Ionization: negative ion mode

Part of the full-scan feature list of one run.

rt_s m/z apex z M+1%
75 459.950 7.4e0 - -
76 341.113 3.7e1 - -
76 643.176 2.6e1 - -
76 603.021 1.8e1 - -
76 159.894 6.1e0 - -
77 611.136 1.7e1 - -
77 789.023 7.1e0 - -
77 196.884 6.1e0 - -
77 160.894 5.6e0 - -
78 102.948 7.1e0 - -
78 134.871 6.6e0 - -
79 163.061 2.4e1 - -
79 345.036 1.3e1 - -
79 230.849 1.3e1 - -
79 722.992 5.1e0 - -
79 247.842 2.2e1 - -
79 323.029 1.0e1 - -
79 507.985 8.1e0 - -
80 815.041 4.2e1 - -
80 523.973 2.6e1 - -
80 705.050 2.1e1 - -
80 101.025 1.4e1 - -
80 486.949 8.1e0 - -
80 510.904 7.1e0 - -
80 233.931 7.0e0 - -
80 690.011 1.5e1 - -
80 561.001 9.1e0 - -
81 816.014 3.4e1 - -
81 789.032 2.3e1 - -
81 554.926 1.5e1 - -
81 168.895 1.0e1 - -
81 362.024 4.2e1 - -
81 210.091 1.9e1 - -
82 759.018 2.5e1 - -
82 167.025 2.4e1 - -
82 195.036 1.9e1 - -
82 437.046 9.1e0 - -
82 807.913 9.1e0 - -
82 210.900 8.1e0 - -
82 741.031 4.4e1 - -
82 248.847 3.8e1 - -
82 466.049 3.2e1 - -
82 740.045 1.5e1 - -
82 742.048 1.3e1 - -
82 1027.162 1.1e1 - -
83 274.993 3.6e1 - -
83 769.052 3.0e1 - -
83 250.850 8.1e0 - -
84 739.056 4.3e1 - -
84 116.016 1.6e1 - -
84 116.929 8.1e0 - -
84 179.995 7.1e0 - -
84 769.969 4.2e1 - -
84 161.988 4.0e1 - -
84 538.919 1.7e1 - -
84 853.944 1.5e1 - -
84 439.982 1.1e1 - -
84 531.913 1.1e1 - -
84 607.907 1.0e1 - -
85 330.039 2.5e1 - -
85 1183.042 9.1e0 - -
85 816.000 3.9e1 - -
85 802.995 1.0e1 - -
85 715.999 9.8e0 - -
86 741.024 3.5e1 - -
86 554.931 2.7e1 - -
86 540.910 2.0e1 - -
86 455.976 1.7e1 - -
86 288.070 4.4e1 - -
86 1100.089 1.1e1 - -
87 747.076 2.8e1 - -
87 458.954 2.5e1 - -
87 116.019 1.7e1 - -
87 355.003 1.5e1 - -
87 802.046 7.7e0 - -
87 764.056 3.9e1 - -
87 1027.134 3.5e1 1 66
87 669.093 3.2e1 - -
87 346.037 2.1e1 - -
87 818.999 1.2e1 - -
88 160.007 4.1e1 - -
88 611.146 3.0e1 - -
88 801.984 2.2e1 - -
88 230.958 1.8e1 - -
88 697.096 1.8e1 - -
88 195.036 1.8e1 - -
88 593.907 9.1e0 - -
88 354.062 3.0e1 - -
88 230.953 2.0e1 - -
88 357.000 1.5e1 - -
88 441.997 1.5e1 - -
88 592.872 1.1e1 - -
88 1162.056 1.0e1 - -
89 1055.162 4.5e1 - -
89 651.124 4.5e1 - -
89 788.023 3.1e1 - -
89 751.048 2.0e1 - -
89 653.125 9.1e0 - -
89 426.017 6.1e0 - -
89 717.077 3.9e1 - -
89 1084.166 2.8e1 - -
89 716.032 1.5e1 - -
89 734.086 1.5e1 - -
89 145.058 1.4e1 - -
89 359.751 9.1e0 - -
90 637.113 3.8e1 - -
90 135.058 1.7e1 - -
90 177.035 1.6e1 - -
90 153.065 1.2e1 - -
90 721.019 2.9e1 - -
90 392.041 2.7e1 - -
90 554.922 2.4e1 - -
90 749.046 2.0e1 - -
90 459.979 1.4e1 - -
90 762.047 9.3e0 - -
90 793.973 8.1e0 - -
91 749.058 2.6e1 - -
91 210.012 9.1e0 - -
91 900.985 6.1e0 - -
91 662.101 1.7e1 - -
91 840.010 1.2e1 - -
91 804.000 6.1e0 - -
92 486.956 2.0e1 - -
92 830.006 1.3e1 - -
92 566.039 6.1e0 - -
92 771.040 3.9e1 - -
92 662.082 2.2e1 1 32
92 1089.091 7.1e0 - -
93 1051.145 3.2e1 - -
94 863.054 1.2e1 - -
94 111.008 1.1e1 - -
94 112.986 5.1e0 - -
94 495.931 2.1e1 - -
94 620.013 1.7e1 - -
94 168.892 1.2e1 - -
95 486.952 1.9e1 - -
95 360.234 7.1e0 - -
95 801.971 2.2e1 - -
95 116.929 1.5e1 - -
96 345.916 3.4e1 - -
96 759.003 2.5e1 - -
96 508.916 3.1e1 - -
96 410.944 2.0e1 - -
96 359.233 1.5e1 - -
96 226.880 1.5e1 - -
97 833.030 4.4e1 - -
97 637.110 1.8e1 - -
97 146.021 1.0e1 - -
97 795.067 9.1e0 - -
97 542.919 6.1e0 - -
97 134.988 6.1e0 - -
97 748.057 1.6e1 - -
97 359.773 1.3e1 - -
97 103.919 1.2e1 - -
97 102.951 9.1e0 - -
98 428.952 3.5e1 - -
98 608.905 7.1e0 - -
98 452.028 7.1e0 - -
98 345.912 3.5e1 - -
98 691.028 2.5e1 - -
98 540.918 2.3e1 - -
98 455.993 1.5e1 - -
98 872.949 6.1e0 - -
98 971.146 6.1e0 - -
99 970.181 2.6e1 - -
99 775.006 1.3e1 - -
99 485.907 1.0e1 - -
99 428.002 8.5e0 - -
99 807.937 1.5e1 - -
99 1114.062 1.3e1 - -
99 162.989 8.1e0 - -
100 1132.013 4.5e1 - -
100 565.041 2.6e1 - -
100 1163.064 1.5e1 - -
100 921.888 5.1e0 - -
100 227.025 2.7e1 - -
100 1192.038 2.2e1 - -
100 803.023 2.0e1 - -
100 496.028 1.7e1 - -
100 762.119 1.5e1 - -
101 195.036 3.9e1 - -
101 759.019 3.1e1 - -
101 680.930 2.4e1 - -
101 1133.040 2.1e1 - -
101 135.970 1.8e1 - -
101 179.999 1.6e1 - -
101 145.051 1.0e1 - -
101 849.966 1.0e1 - -
101 249.828 6.1e0 - -
101 428.957 3.4e1 - -
101 1129.019 2.3e1 - -
101 1133.019 2.2e1 - -
101 743.027 1.8e1 - -
101 168.894 1.6e1 - -
101 667.106 1.1e1 1 37
101 660.795 6.9e0 - -
101 152.971 6.1e0 - -
102 241.009 2.5e1 - -
102 278.071 1.9e1 - -
102 801.987 4.3e1 - -
102 515.946 3.7e1 - -
102 788.038 3.1e1 - -
102 891.166 1.7e1 - -
102 1144.058 1.3e1 - -
102 402.954 1.0e1 - -
102 222.902 1.0e1 - -
102 267.928 9.1e0 - -
103 718.074 2.4e1 - -
103 748.085 2.1e1 1 67
103 440.943 1.5e1 - -
103 260.014 1.5e1 - -
103 899.934 1.4e1 - -
103 163.061 1.3e1 - -
103 1145.036 5.1e0 - -
104 1189.028 3.7e1 - -
104 1192.059 3.2e1 - -
104 152.897 1.7e1 - -
104 921.182 9.1e0 - -
104 101.023 7.2e0 - -
104 430.943 6.1e0 - -
104 332.013 3.6e1 - -
104 538.923 2.2e1 - -
104 469.987 1.9e1 - -
104 146.029 1.8e1 - -
104 381.896 1.6e1 - -
104 798.010 1.5e1 - -
104 362.939 1.4e1 - -
104 308.083 1.2e1 - -
105 266.893 3.5e1 - -
105 135.975 2.7e1 - -
105 128.036 1.5e1 - -
105 210.004 1.3e1 - -
105 393.034 8.1e0 - -
105 161.008 5.7e0 - -
105 536.931 9.1e0 - -
106 387.709 1.0e1 - -
106 524.932 7.1e0 - -
107 406.053 7.2e0 - -
108 103.921 7.1e0 - -
108 667.044 4.8e0 - -
109 128.035 1.9e1 - -
109 437.025 5.6e0 - -
109 183.015 1.7e1 - -
109 116.926 1.7e1 - -
109 188.055 1.3e1 - -
110 402.055 3.9e1 - -
110 312.111 3.4e1 - -
110 146.940 5.1e0 - -
111 1207.366 2.8e1 - -
112 341.107 1.4e1 - -
112 309.122 3.1e1 - -
113 147.062 4.1e0 - -
113 306.077 4.5e1 - -
113 163.044 1.1e1 - -
114 635.102 3.8e1 1 26
114 172.957 1.3e1 - -
114 1062.242 1.2e1 - -
114 272.086 1.1e1 - -
114 335.143 5.1e0 - -
114 615.139 1.5e1 - -
114 710.111 1.4e1 - -
114 116.932 1.4e1 - -
114 669.072 1.4e1 - -
115 663.054 8.4e0 - -
115 111.011 6.1e0 - -
115 687.044 5.7e0 - -
115 386.064 1.8e1 - -
115 686.126 4.1e0 - -
115 304.071 4.1e0 - -
116 100.041 1.0e1 - -
116 731.085 7.1e0 - -
117 152.898 1.6e1 - -
118 178.051 3.6e1 - -
118 340.107 2.6e1 - -
118 183.017 1.6e1 - -
118 102.945 1.5e1 - -
118 565.058 1.5e1 - -
118 569.089 1.2e1 - -
118 246.056 6.1e0 - -
119 130.088 2.8e1 - -
119 220.063 1.0e1 - -
119 566.052 9.4e0 - -
119 568.078 7.1e0 - -
119 229.018 5.1e0 - -
120 134.868 7.1e0 - -
120 178.988 6.1e0 - -
120 451.831 5.1e0 - -
121 113.025 1.3e1 - -
121 132.872 1.0e1 - -
121 103.919 1.0e1 - -
121 650.121 3.0e0 - -
121 152.893 1.6e1 - -
122 116.929 1.4e1 - -
122 613.132 2.4e1 - -
123 133.050 2.4e1 - -
123 835.239 9.1e0 - -
123 1313.374 9.0e0 - -
123 138.017 8.4e0 - -
123 1314.409 7.8e0 - -
123 926.769 6.1e0 - -
123 186.023 2.2e1 - -
123 1313.920 1.0e1 - -
124 130.087 3.9e1 - -
124 1007.293 1.2e1 - -
124 1466.436 9.1e0 - -
124 229.027 7.7e0 - -
124 111.012 3.0e0 - -
125 612.138 3.8e1 - -
125 183.017 1.6e1 - -
125 1079.839 8.1e0 - -
126 1323.430 1.2e1 - -
127 1007.320 8.1e0 - -
127 1151.846 7.1e0 - -
127 159.895 6.1e0 - -
127 116.927 1.5e1 - -
127 1385.437 1.0e1 2 100
127 173.870 6.1e0 - -
128 160.896 8.5e0 - -
128 613.156 1.3e1 - -
128 664.081 1.0e1 - -
128 103.923 9.1e0 - -
128 134.988 7.1e0 - -
129 408.016 4.1e0 - -
129 1692.570 4.1e0 - -
130 183.019 1.8e1 - -
130 409.125 1.0e1 - -
130 1232.913 6.1e0 - -
130 162.979 5.1e0 - -
130 102.949 1.5e1 - -
131 119.030 7.7e0 - -
131 113.023 1.0e1 - -
131 114.951 3.0e0 - -
132 183.015 1.6e1 - -
133 565.052 1.1e1 - -
135 716.049 2.0e1 - -
136 276.990 3.9e1 - -
136 535.110 2.9e1 - -
136 1529.147 1.5e1 - -
136 1493.179 4.1e1 - -
136 1508.216 3.9e1 - -
136 792.155 3.5e1 - -
136 289.951 3.5e1 - -
136 373.669 3.3e1 - -
136 192.001 3.1e1 - -
136 870.115 3.0e1 - -
136 101.027 3.0e1 - -
136 404.018 3.0e1 - -
136 849.022 2.8e1 - -
136 1549.132 2.5e1 - -
136 632.057 2.3e1 - -
136 797.012 2.2e1 - -
136 621.910 2.1e1 - -
136 868.962 1.3e1 - -
137 456.005 4.2e1 - -
137 145.051 3.7e1 - -
137 566.065 3.6e1 - -
137 1625.069 3.5e1 - -
137 176.005 3.4e1 - -
137 762.117 3.1e1 - -
137 178.983 2.4e1 - -
137 1628.103 2.2e1 - -
137 128.937 1.9e1 - -
138 406.058 3.7e1 - -
138 276.001 3.3e1 - -
138 1295.095 1.8e1 - -
138 119.036 1.2e1 - -
138 840.020 2.4e1 - -
139 556.000 3.3e1 - -
139 346.816 2.3e1 - -
139 418.056 2.2e1 - -
139 772.053 1.8e1 - -
139 522.936 2.7e1 - -
140 494.096 2.6e1 - -
140 424.968 3.2e1 - -
140 468.973 2.0e1 - -
141 466.972 2.9e1 - -
141 116.931 1.4e1 - -
141 161.048 9.1e0 - -
142 183.013 1.7e1 - -
143 620.006 1.0e1 - -
143 102.948 9.1e0 - -
143 611.150 4.1e1 - -
143 152.899 2.2e1 - -
144 206.971 9.8e0 - -
145 442.959 8.2e0 - -
146 385.128 2.4e1 - -
146 620.030 8.1e0 - -
146 590.031 4.5e0 - -
146 699.051 4.1e0 - -
146 234.981 1.5e1 - -
146 819.273 5.1e0 - -
146 162.892 5.1e0 - -
148 161.044 2.3e1 - -
148 504.082 1.7e1 - -
148 101.027 1.4e1 - -
148 404.079 2.8e1 - -
149 113.025 1.1e1 - -
149 173.875 6.1e0 - -
149 134.987 1.3e1 - -
149 462.977 3.0e0 - -
